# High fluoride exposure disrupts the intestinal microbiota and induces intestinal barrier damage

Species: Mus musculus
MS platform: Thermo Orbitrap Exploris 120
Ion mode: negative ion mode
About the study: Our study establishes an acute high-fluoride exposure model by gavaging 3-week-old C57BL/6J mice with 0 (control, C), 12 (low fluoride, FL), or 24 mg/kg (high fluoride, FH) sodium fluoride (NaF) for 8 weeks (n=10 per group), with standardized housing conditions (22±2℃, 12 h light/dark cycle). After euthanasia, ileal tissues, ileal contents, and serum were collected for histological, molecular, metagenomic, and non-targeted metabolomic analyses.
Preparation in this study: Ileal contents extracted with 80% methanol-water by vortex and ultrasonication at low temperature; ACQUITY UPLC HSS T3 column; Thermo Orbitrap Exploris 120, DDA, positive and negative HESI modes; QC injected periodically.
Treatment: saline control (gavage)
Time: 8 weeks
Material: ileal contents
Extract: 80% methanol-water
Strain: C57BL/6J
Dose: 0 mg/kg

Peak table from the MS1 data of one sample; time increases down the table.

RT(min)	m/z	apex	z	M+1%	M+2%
0.70	390.1145	2.0e6	-	-	-
0.70	320.0568	2.0e6	1	15	-
0.70	355.0443	2.0e6	1	15	-
0.70	173.0564	2.0e6	-	-	-
0.70	264.9880	1.9e6	-	-	-
0.70	239.0436	1.9e6	-	-	-
0.70	321.0823	1.8e6	-	-	-
0.70	367.9967	1.7e6	-	-	-
0.70	407.0964	1.6e6	-	-	-
0.70	411.0908	1.4e6	-	-	-
0.70	197.0218	9.5e5	-	-	-
0.70	446.0975	9.0e5	-	-	-
0.70	301.0421	8.3e5	-	-	-
0.70	187.0721	8.0e5	-	-	-
0.70	425.0960	8.0e5	-	-	-
0.70	623.1585	7.4e5	-	-	-
0.70	290.0986	7.3e5	-	-	-
0.70	297.0215	6.9e5	-	-	-
0.70	461.1876	6.4e5	-	-	-
0.70	419.0954	6.1e5	-	-	-
0.70	115.0034	5.8e5	-	-	-
0.70	205.0351	5.3e5	-	-	-
0.70	266.0624	5.3e5	-	-	-
0.70	328.0609	5.0e5	-	-	-
0.70	902.2479	4.8e5	2	87	-
0.70	494.1077	4.5e5	-	-	-
0.70	172.0611	4.4e5	-	-	-
0.70	429.1265	4.4e5	-	-	-
0.70	282.0837	3.3e6	1	9	-
0.70	368.0760	3.2e6	1	14	-
0.70	266.0889	2.7e6	-	-	-
0.70	111.0198	2.3e6	-	-	-
0.70	341.0286	2.2e6	-	-	-
0.70	151.0259	2.2e6	-	-	-
0.70	290.0876	2.1e6	-	-	-
0.70	392.0870	1.4e6	-	-	-
0.70	234.0009	1.4e6	-	-	-
0.70	369.0602	1.1e6	-	-	-
0.70	421.1096	1.1e6	-	-	-
0.70	206.0489	9.4e5	-	-	-
0.70	418.1934	8.4e5	-	-	-
0.70	380.0506	7.6e5	-	-	-
0.70	465.1022	5.7e5	-	-	-
0.70	586.1404	5.6e5	-	-	-
0.70	204.0874	5.1e5	-	-	-
0.70	365.0398	5.0e5	-	-	-
0.70	258.1455	4.9e5	-	-	-
0.71	274.1404	5.4e5	-	-	-
0.71	116.0715	4.7e5	-	-	-
0.71	138.9207	5.5e5	-	-	-
0.71	140.9178	5.0e5	-	-	-
0.72	287.0547	1.8e6	1	12	-
0.72	94.9249	1.8e6	-	-	-
0.72	231.1346	1.6e6	-	-	-
0.72	238.0248	6.1e5	-	-	-
0.72	108.9017	5.0e5	-	-	-
0.73	92.9279	2.6e6	-	-	-
0.73	221.9509	1.9e6	-	-	-
0.73	180.0663	9.6e5	-	-	-
0.73	319.9179	7.9e5	-	-	-
0.73	154.9184	7.0e5	-	-	-
0.73	195.8222	4.5e5	-	-	-
0.73	251.0781	2.8e6	1	10	-
0.73	181.9657	2.4e6	-	-	-
0.73	204.0041	7.4e5	-	-	-
0.73	257.9273	6.9e5	-	-	-
0.74	289.0523	5.6e5	-	-	-
0.74	290.0625	9.3e5	-	-	-
0.74	352.0810	5.2e5	-	-	-
0.75	208.9847	4.7e5	-	-	-
0.76	203.1035	4.7e5	-	-	-
0.76	205.8394	2.9e6	-	-	-
0.76	207.8364	2.9e6	-	-	-
0.77	209.8335	9.5e5	-	-	-
0.77	216.9091	6.0e5	-	-	-
0.77	128.0351	2.4e6	-	-	-
0.77	243.9563	1.9e6	-	-	-
0.77	290.8733	6.5e5	-	-	-
0.77	102.9566	6.2e5	-	-	-
0.78	304.0706	8.5e5	-	-	-
0.78	288.8763	7.7e5	-	-	-
0.78	187.8607	1.3e6	-	-	-
0.78	189.8577	8.5e5	-	-	-
0.79	215.8859	1.8e6	-	-	-
0.80	213.8890	2.6e6	-	-	-
0.80	269.0873	1.1e6	1	13	-
0.80	227.0669	8.7e5	-	-	-
0.80	341.8936	6.7e5	-	-	-
0.81	273.0723	1.6e6	1	14	-
0.81	401.1293	6.1e5	-	-	-
0.82	387.1136	1.7e6	-	-	-
0.82	339.8968	6.5e5	-	-	-
0.83	112.9854	9.0e5	-	-	-
0.84	172.9581	4.6e5	-	-	-
0.84	303.9205	4.9e5	-	-	-
0.85	391.9954	6.9e5	-	-	-
0.86	87.0086	2.6e6	1	4	-
0.86	215.8682	5.3e5	-	-	-
0.87	87.0086	2.7e6	-	-	-
0.88	540.0532	1.3e6	1	17	6
